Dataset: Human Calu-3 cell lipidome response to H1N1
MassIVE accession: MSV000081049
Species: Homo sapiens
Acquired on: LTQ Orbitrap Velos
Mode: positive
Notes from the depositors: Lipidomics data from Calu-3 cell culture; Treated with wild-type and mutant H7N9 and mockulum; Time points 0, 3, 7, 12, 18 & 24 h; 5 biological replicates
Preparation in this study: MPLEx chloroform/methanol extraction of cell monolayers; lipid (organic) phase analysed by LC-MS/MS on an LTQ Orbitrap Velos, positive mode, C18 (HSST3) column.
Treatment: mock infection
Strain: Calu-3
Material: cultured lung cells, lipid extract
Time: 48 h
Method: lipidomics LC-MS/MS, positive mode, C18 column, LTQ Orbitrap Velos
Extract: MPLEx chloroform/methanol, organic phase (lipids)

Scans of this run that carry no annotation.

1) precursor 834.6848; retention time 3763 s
184.141  1718
230.004  652
248.894  553
342.230  966
348.120  665
371.411  635
388.411  632
390.330  1032
418.845  1683
447.289  1259
472.509  1217
495.158  930
523.332  800
542.411  1011
549.839  977
553.807  750
590.674  785
594.537  963
621.384  705
635.475  919
637.502  696
650.543  585
651.599  1008
654.657  2194
667.700  784
692.814  1440
693.833  1177
707.560  1047
710.866  570
747.646  3252
775.510  7309
776.755  9999
791.513  2216
814.016  589
817.834  901
818.792  769

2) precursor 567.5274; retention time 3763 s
227.151  439
271.310  298
320.197  382
397.283  1736
427.293  887
482.989  1300
507.965  906
509.123  742
511.331  9999
529.543  250
549.489  1117
565.477  787

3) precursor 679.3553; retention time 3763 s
95.085  1068
100.044  858
109.100  990
111.115  863
133.084  2284
152.033  955
167.002  932
184.071  9999
185.073  1720
198.117  862
209.208  818
213.158  899
263.232  2399
264.237  1048
280.260  6125
281.264  3136
294.275  1829
309.275  1183
322.846  921
511.257  1301
549.307  2493
605.369  3348
612.055  882
661.407  1050

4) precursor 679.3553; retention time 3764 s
175.167  533
184.093  571
227.167  516
249.151  385
280.249  609
282.266  500
319.265  367
321.299  371
366.226  384
381.338  501
396.222  1307
397.483  591
425.209  648
438.283  469
440.471  708
441.513  429
446.354  568
455.446  527
465.240  1088
478.227  453
491.462  440
523.648  606
534.599  502
553.102  516
567.521  585
581.693  549
599.917  368
623.472  684
642.866  757
643.714  886
646.436  748
648.611  440
660.750  9999
661.711  3074
662.591  1673
677.490  536

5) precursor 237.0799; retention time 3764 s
116.967  9179
134.977  1057
152.987  298
195.034  9999
237.080  500

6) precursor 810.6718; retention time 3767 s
146.980  281
184.071  923
252.266  2042
264.265  9999
282.276  922
292.296  281
366.369  202
384.379  344
618.611  372
630.611  1451
632.627  654
648.621  351

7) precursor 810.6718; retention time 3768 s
264.259  389
384.459  224
618.695  536
630.663  9999
631.280  297
632.702  1069
648.692  4519
751.614  351

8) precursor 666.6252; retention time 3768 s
252.265  210
264.265  1902
265.249  625
282.276  3137
300.286  3540
311.290  300
318.296  1752
349.342  477
366.369  234
408.378  225
630.611  1301
648.620  9999
666.630  1065

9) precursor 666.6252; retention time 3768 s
277.830  352
300.361  572
327.152  1613
345.306  1379
347.431  606
355.156  1456
377.161  281
391.458  1333
409.137  488
473.547  1412
542.682  1820
559.167  278
591.814  412
605.506  1281
606.529  366
608.399  211
623.635  492
631.538  1083
638.722  495
648.134  1599
648.748  9999
651.542  494
662.040  1091

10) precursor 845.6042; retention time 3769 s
184.120  205
466.092  311
631.018  221
634.358  442
663.391  256
705.714  1632
756.639  521
787.703  9999
788.830  405
803.736  1047
818.948  544
825.535  240
828.667  648

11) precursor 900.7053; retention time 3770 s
184.082  1601
310.000  1692
370.399  229
433.463  313
464.443  2732
465.563  932
466.482  475
492.403  9999
493.468  3454
494.470  1802
518.565  1066
519.554  229
520.538  543
575.530  383
591.659  2597
592.813  404
602.536  245
643.583  221
644.451  311
647.443  330
659.672  298
715.749  557
734.536  265
759.558  834
788.390  210
802.710  417
827.109  274
838.825  298
840.610  2788
841.628  6274
844.385  1804
857.741  460
868.720  365
871.811  272
882.863  3147
883.877  514

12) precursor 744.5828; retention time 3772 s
183.988  9999
280.982  298
353.366  273
364.167  742
378.255  967
392.326  773
406.303  1025
480.449  283
503.205  272
504.379  730
603.553  2356
684.637  1544
685.621  427
725.983  297
726.700  526

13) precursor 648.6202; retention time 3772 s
95.085  306
109.100  243
121.100  327
135.115  310
252.265  2793
264.265  9999
265.267  325
280.260  257
282.275  2429
300.286  417
630.610  694
648.620  1204

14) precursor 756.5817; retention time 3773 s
91.053  1025
93.069  1781
95.084  7685
97.064  1295
97.100  2939
107.084  2002
109.100  4716
111.116  1225
119.084  1329
121.100  3869
123.115  2405
125.095  773
129.053  1647
133.099  1815
135.115  2617
137.131  1003
146.980  1011
147.115  1288
149.130  1498
161.130  1493
175.145  1006
184.071  9999
266.280  3427
273.253  890
292.296  2084
294.312  3571
320.328  774
322.343  1261
337.269  3530
339.285  2912
364.257  1814
365.300  6210
367.316  7128
390.271  1184
392.288  1516
393.331  9979

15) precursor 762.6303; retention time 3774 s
184.096  9999
185.093  922
186.081  365
296.347  1474
367.129  356
412.686  341
479.124  339
508.591  381
510.250  627
524.498  238
553.312  222
617.714  1055
637.672  358
638.575  1153
639.685  1730
762.635  9555

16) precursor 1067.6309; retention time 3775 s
123.097  292
141.144  299
171.030  281
237.005  282
241.252  344
255.220  254
277.157  287
330.960  315
336.757  297
390.028  1175
774.170  327
782.670  260
787.321  1312
843.383  8608
881.042  301
899.445  9320
921.623  304
929.292  385
955.507  9999
1011.566  1792
1033.868  320

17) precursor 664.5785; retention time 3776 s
271.247  357
289.233  1021
339.342  201
341.276  4211
363.250  2135
551.426  203
552.340  648
607.395  641
608.419  5165
629.548  4589
646.735  1079
647.571  9999

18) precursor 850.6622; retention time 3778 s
124.998  159
184.071  6699
850.664  9999

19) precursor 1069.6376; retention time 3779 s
106.861  413
152.986  523
222.074  463
262.805  431
342.299  478
389.746  456
390.032  958
749.906  479
765.157  522
788.329  934
789.322  1176
844.389  4226
845.389  6166
900.023  428
900.443  3264
901.453  8368
956.510  1848
957.515  9999
1012.587  633
1013.573  1406

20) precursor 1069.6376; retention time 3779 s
956.637  474
957.574  1666
1012.803  1617
1013.634  9999
1014.580  341

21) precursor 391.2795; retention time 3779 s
113.038  788
134.082  263
149.105  1092
166.994  405
185.101  312
196.953  304
251.081  303
261.059  1459
275.128  651
277.255  412
279.071  1387
289.337  300
294.316  9999
317.257  1554
373.435  1051
374.254  420

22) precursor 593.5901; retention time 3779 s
309.323  1561
310.306  9999
327.333  1050

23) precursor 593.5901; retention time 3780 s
281.249  497
309.302  9999
310.258  3857
311.141  211
328.310  259
549.231  296
575.611  1820

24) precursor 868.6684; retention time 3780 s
184.064  9999
353.339  1104
420.301  903
464.316  441
507.287  1077
541.305  1323
583.515  625
584.472  470
626.663  1121
632.526  484
661.707  1019
683.462  533
684.885  470
744.416  561
770.742  2036
784.001  1792
808.523  794
810.658  1792
820.446  889
849.836  1351
850.842  2922

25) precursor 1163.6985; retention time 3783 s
413.337  1539
465.495  2200
504.452  1223
549.148  1314
571.118  1324
603.688  1202
658.779  4287
659.702  8213
660.711  2346
661.789  1882
676.821  5654
716.596  3066
730.413  1693
770.634  1516
774.787  1457
778.789  1867
813.893  2103
847.956  1285
873.063  3348
875.010  1284
884.059  2230
907.901  2700
964.713  1417
994.058  2621
1001.838  4438
1016.485  1924
1025.669  1362
1089.757  2148
1100.620  1554
1102.898  2123
1103.620  2073
1109.745  3150
1114.832  1311
1127.838  1772
1135.153  1883
1145.647  9999

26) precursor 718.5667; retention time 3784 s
183.977  9999
265.308  948
389.437  206
429.364  220
482.499  397
531.677  354
587.701  247
648.843  311
659.612  452
677.099  369
699.905  651
700.738  1254

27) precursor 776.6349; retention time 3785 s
184.006  9999
185.031  2905
186.022  1101
392.353  222
591.654  568
652.593  265

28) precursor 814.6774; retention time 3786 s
184.017  5156
185.058  592
267.300  456
326.339  249
350.268  234
384.918  270
491.502  495
548.192  449
607.664  361
619.746  550
620.863  498
622.656  1009
630.842  364
631.766  790
632.712  9999
633.673  8529
634.658  6230
635.719  1118
636.688  1356
650.704  5039
652.520  6332
653.169  1339
673.858  254
690.642  274
694.776  265
754.494  325
755.606  1611
784.854  646
796.863  1588
797.774  505

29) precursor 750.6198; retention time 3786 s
165.978  210
183.968  9999
185.009  1708
537.481  319
566.500  213
626.667  711
652.604  230

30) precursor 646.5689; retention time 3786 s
98.862  293
127.017  309
184.070  500
184.115  304
215.077  276
232.865  316
250.247  373
252.264  2903
262.250  2287
264.265  9999
278.280  838
280.260  796
282.275  1577
460.743  384
530.114  339
572.556  329
616.596  445
628.594  1673

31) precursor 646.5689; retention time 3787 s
264.329  395
307.699  232
380.112  310
382.449  232
389.311  255
424.509  281
562.555  206
586.339  429
588.521  211
590.603  372
616.672  1972
617.499  254
628.674  9999
629.549  1544

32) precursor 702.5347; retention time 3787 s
93.069  385
95.084  1380
97.064  210
97.100  881
107.084  417
109.100  972
111.116  382
121.100  1234
123.115  385
135.115  1078
139.110  200
149.131  597
163.146  222
184.071  422
247.239  393
265.249  479
266.281  2666
284.291  216
311.254  363
313.270  446
339.285  9999
364.257  1609

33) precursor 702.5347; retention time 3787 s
235.232  476
240.737  226
294.327  242
339.324  2788
345.352  221
364.294  9999
390.208  975
392.438  363
421.707  294
426.364  516
437.394  311
503.350  892
505.676  422
517.133  305
545.761  239
573.491  240
575.553  311
584.736  342
590.549  543
601.644  452
604.626  340
643.666  415
646.791  408
666.403  882
683.729  1148
684.642  3681
685.545  989

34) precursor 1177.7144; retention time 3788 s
285.873  2444
309.367  3327
387.975  2073
404.432  3398
464.327  1784
492.259  4580
493.579  1986
535.686  7379
545.666  2867
548.326  5397
549.474  5842
579.509  3890
613.562  1856
652.798  1954
657.500  1766
683.785  1599
720.441  3942
772.788  2750
826.553  2836
836.364  4832
849.854  4383
884.109  8863
896.196  4988
931.566  4799
935.864  1952
1025.972  5311
1089.750  5077
1095.757  5619
1101.983  6588
1115.785  2069
1123.672  3025
1142.638  6124
1149.954  3138
1159.129  5308
1159.850  9999
1160.727  2557

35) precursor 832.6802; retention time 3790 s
184.004  9410
185.004  942
385.245  830
448.437  6442
474.282  2297
520.382  1327
604.512  1887
645.007  2178
654.719  2496
672.610  1406
680.735  1642
691.693  3001
692.539  1118
708.583  1654
745.531  4449
772.014  685
773.950  5118
775.827  1923
777.767  1897
787.691  2740
789.591  3001
800.345  1481
814.814  9999
823.452  3903
828.837  681

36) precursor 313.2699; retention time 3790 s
95.084  2140
97.100  641
101.059  78
103.074  357
109.100  1544
111.116  202
117.090  130
121.100  57
123.115  712
125.095  58
125.131  82
131.105  71
135.115  77
137.131  332
139.110  69
145.121  69
149.130  75
151.146  139
159.136  71
165.161  95
173.151  90
187.166  80
201.183  64
219.208  55
221.223  126
239.234  420
257.244  1802
313.270  9999

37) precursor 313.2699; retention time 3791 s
81.084  929
97.115  1006
111.131  638
123.148  1837
125.158  632
137.130  854
151.168  737
165.186  622
201.239  268
221.155  1130
239.221  8959
257.218  9999

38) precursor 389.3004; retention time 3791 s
91.053  1942
93.069  3178
95.084  3571
97.100  309
105.069  2001
107.084  2110
109.100  1546
117.068  594
119.084  2036
121.100  2561
123.115  647
129.068  293
131.084  1079
133.100  1554
135.115  1692
137.131  285
143.084  268
145.099  804
147.115  974
149.094  270
149.130  703
157.099  260
159.115  586
161.130  663
163.146  394
171.115  367
173.130  431
175.146  486
177.161  312
185.130  359
189.161  352
203.177  572
297.254  705
315.264  503
329.956  813
389.300  9999

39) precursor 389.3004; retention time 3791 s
90.986  1062
95.084  1417
105.121  1946
107.048  1284
119.034  1820
121.090  2708
123.067  2080
131.035  1633
133.069  3033
135.078  4395
145.076  1071
147.084  1524
149.060  3751
151.093  1568
159.081  1905
161.174  1252
171.166  1761
173.105  2378
175.076  1373
177.138  2605
185.052  2965
187.202  2074
191.080  1937
199.105  1280
201.144  1992
203.166  3490
205.216  1467
215.212  1457
217.218  1220
229.077  1505
292.347  6526
297.341  9999
315.257  4841
333.411  1948
371.362  2593
374.996  1214

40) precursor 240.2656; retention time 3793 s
57.073  454
83.088  9301
111.153  3471
125.142  3252
127.139  605
134.114  1775
152.172  622
166.069  692
181.158  4270
194.175  1091
195.124  583
196.913  3188
204.214  554
222.178  9999
223.098  8100
225.026  956
